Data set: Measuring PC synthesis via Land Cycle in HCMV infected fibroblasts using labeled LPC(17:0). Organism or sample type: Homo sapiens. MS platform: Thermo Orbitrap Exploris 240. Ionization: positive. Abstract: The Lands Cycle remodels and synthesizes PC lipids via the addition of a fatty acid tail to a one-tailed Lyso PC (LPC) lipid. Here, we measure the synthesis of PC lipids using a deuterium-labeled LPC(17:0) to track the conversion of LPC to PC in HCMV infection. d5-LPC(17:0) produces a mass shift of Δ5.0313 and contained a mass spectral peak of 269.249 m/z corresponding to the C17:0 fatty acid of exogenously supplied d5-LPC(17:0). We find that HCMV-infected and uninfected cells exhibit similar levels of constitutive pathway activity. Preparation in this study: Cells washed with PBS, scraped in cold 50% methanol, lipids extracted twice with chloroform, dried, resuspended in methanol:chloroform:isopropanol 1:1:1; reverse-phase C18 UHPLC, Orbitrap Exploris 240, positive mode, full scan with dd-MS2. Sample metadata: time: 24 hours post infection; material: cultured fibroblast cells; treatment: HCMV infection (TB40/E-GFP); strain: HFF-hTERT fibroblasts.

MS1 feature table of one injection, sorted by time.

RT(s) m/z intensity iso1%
279 482.405 9.4e4 -
279 377.326 8.0e4 -
279 702.536 6.8e4 -
279 574.316 6.3e4 -
280 523.359 3.1e5 -
280 291.081 1.2e5 -
280 251.047 1.0e5 -
280 658.510 8.4e4 46
280 1020.290 7.9e4 45
280 212.029 6.6e4 -
280 427.361 6.1e4 -
280 623.316 6.0e4 -
280 352.321 5.9e4 -
280 242.071 2.6e5 -
280 225.037 2.5e5 18
280 622.407 1.8e5 30
280 253.068 1.2e5 -
280 574.350 1.0e5 46
280 583.324 9.8e4 36
280 649.427 6.6e4 -
281 527.387 1.4e5 35
281 572.437 7.3e4 -
281 1554.372 7.1e4 -
281 367.284 5.4e4 -
282 389.305 6.4e4 -
283 586.452 1.0e5 41
283 303.232 9.4e4 -
283 232.076 8.3e4 -
283 379.238 6.2e4 -
284 620.392 1.2e5 36
284 431.392 7.3e4 -
285 530.324 1.3e5 23
285 288.922 9.0e4 -
285 312.362 5.0e4 -
285 250.086 1.3e5 19
285 552.306 6.1e4 44
285 552.268 5.1e4 -
286 550.350 2.9e5 27
286 430.389 2.9e5 -
286 636.423 2.0e5 36
286 570.457 8.8e4 -
286 508.303 8.4e4 32
286 532.303 6.2e4 -
287 634.407 1.3e5 42
287 285.221 1.0e5 -
287 394.353 8.9e4 -
289 636.348 5.7e4 -
289 454.374 5.5e4 -
290 473.340 6.5e4 -
290 263.237 4.6e4 -
290 642.342 6.6e4 -
291 613.423 1.1e5 -
291 548.371 8.7e4 -
291 280.263 7.8e4 -
291 760.577 5.8e4 -
291 355.282 5.6e4 -
291 438.298 5.3e4 -
291 506.324 4.6e4 -
291 377.196 4.6e4 -
292 490.290 2.3e5 24
292 400.379 9.9e4 -
292 735.375 7.4e4 58
293 468.308 3.7e5 24
293 605.356 9.3e4 49
293 497.376 8.5e4 -
293 716.551 8.0e4 -
293 666.434 7.8e4 -
293 702.400 6.4e4 -
293 661.491 5.5e4 37
293 327.289 5.2e4 -
293 420.332 4.9e4 -
293 666.001 4.6e4 -
294 662.439 2.0e5 56
294 698.460 7.8e4 -
294 541.383 6.6e4 -
294 538.350 6.1e4 -
294 468.389 6.0e4 -
294 531.407 4.8e4 -
294 767.412 4.7e4 -
294 372.347 4.6e4 -
294 512.272 1.2e5 42
294 672.525 1.1e5 33
294 475.297 8.9e4 -
294 625.236 6.7e4 -
294 659.317 5.9e4 -
294 390.313 5.6e4 -
294 595.327 5.5e4 -
295 268.263 9.7e4 -
295 660.423 6.2e4 -
295 621.321 5.6e4 -
295 1067.561 5.4e4 -
295 553.342 4.9e4 -
295 1066.558 4.9e4 -
296 300.290 5.4e4 -
297 628.499 1.2e5 35
297 258.270 9.5e4 -
297 287.237 8.9e4 -
297 482.361 7.8e4 -
297 599.339 7.6e4 -
298 699.363 2.2e5 70
298 497.279 6.4e4 -
298 678.460 5.1e4 -
299 259.242 2.3e5 21
299 554.176 6.1e4 -
299 512.523 5.8e4 -
299 724.475 4.7e4 -
299 305.247 2.5e5 26
299 279.249 1.0e5 -
299 371.101 8.3e4 -
299 654.434 5.7e4 -
299 585.476 5.1e4 -
300 355.070 8.1e4 -
300 645.465 5.9e4 -
300 674.462 4.7e4 -
301 511.520 1.2e5 -
301 540.447 1.1e5 39
301 257.261 6.3e4 -
302 532.339 2.3e5 32
302 428.373 1.8e5 29
302 584.473 1.2e5 -
302 391.321 9.3e4 38
302 576.303 7.4e4 -
302 427.389 6.5e4 -
302 653.455 5.0e4 -
303 654.332 3.8e5 36
303 554.321 1.5e5 30
303 500.394 1.1e5 -
303 659.287 8.8e4 -
303 663.353 4.9e5 78
303 738.425 2.2e5 54
303 324.326 9.1e4 -
303 574.386 8.4e4 -
303 601.439 5.8e4 -
303 724.410 4.8e4 -
303 818.619 4.8e4 -
304 374.363 1.1e5 27
304 774.593 1.0e5 44
304 526.431 9.2e4 -
304 694.465 6.7e4 -
304 674.439 5.0e4 -
305 278.245 4.5e5 -
305 622.408 1.4e5 42
305 354.337 1.0e5 33
305 496.421 1.0e5 30
305 508.376 9.7e4 -
305 551.371 8.8e4 35
305 341.269 7.0e4 -
306 326.305 2.2e5 25
306 336.326 9.4e4 -
306 572.488 8.7e4 -
306 399.366 8.3e4 -
306 508.340 6.1e4 -
306 455.457 5.5e4 -
306 601.523 5.4e4 -
307 482.324 2.2e5 29
307 550.387 1.2e5 -
307 730.567 1.1e5 35
307 452.395 6.2e4 -
307 376.318 5.3e4 -
308 504.306 1.9e5 -
308 526.288 8.9e4 -
308 239.237 5.1e4 -
308 546.400 5.0e4 -
308 664.454 2.8e5 36
308 669.486 2.2e5 35
308 374.307 1.6e5 25
308 600.520 1.2e5 -
308 686.541 1.1e5 56
308 702.470 5.6e4 -
308 560.334 5.4e4 -
309 331.284 3.6e5 24
309 379.263 1.7e5 21
309 401.245 1.1e5 -
309 423.270 6.0e4 -
309 357.281 6.0e4 -
309 369.240 5.5e4 -
310 529.402 3.1e5 25
310 304.261 1.7e5 24
310 420.345 7.3e4 -
311 642.515 1.2e5 34
311 257.247 8.6e4 -
312 258.270 1.2e5 -
312 286.301 1.2e5 -
312 546.353 6.4e4 -
313 209.117 2.6e5 -
313 314.305 2.1e5 24
313 680.449 1.7e5 42
313 265.253 1.1e5 -
313 240.269 4.8e4 -
313 598.489 1.4e5 45
314 704.486 2.0e5 45
314 496.376 8.5e4 -
314 560.416 7.4e4 -
314 343.169 6.8e4 -
315 682.465 4.7e4 -
316 374.290 2.0e5 25
316 660.468 1.1e5 50
317 554.463 1.1e5 29
317 725.520 7.3e4 -
317 760.520 7.0e4 41
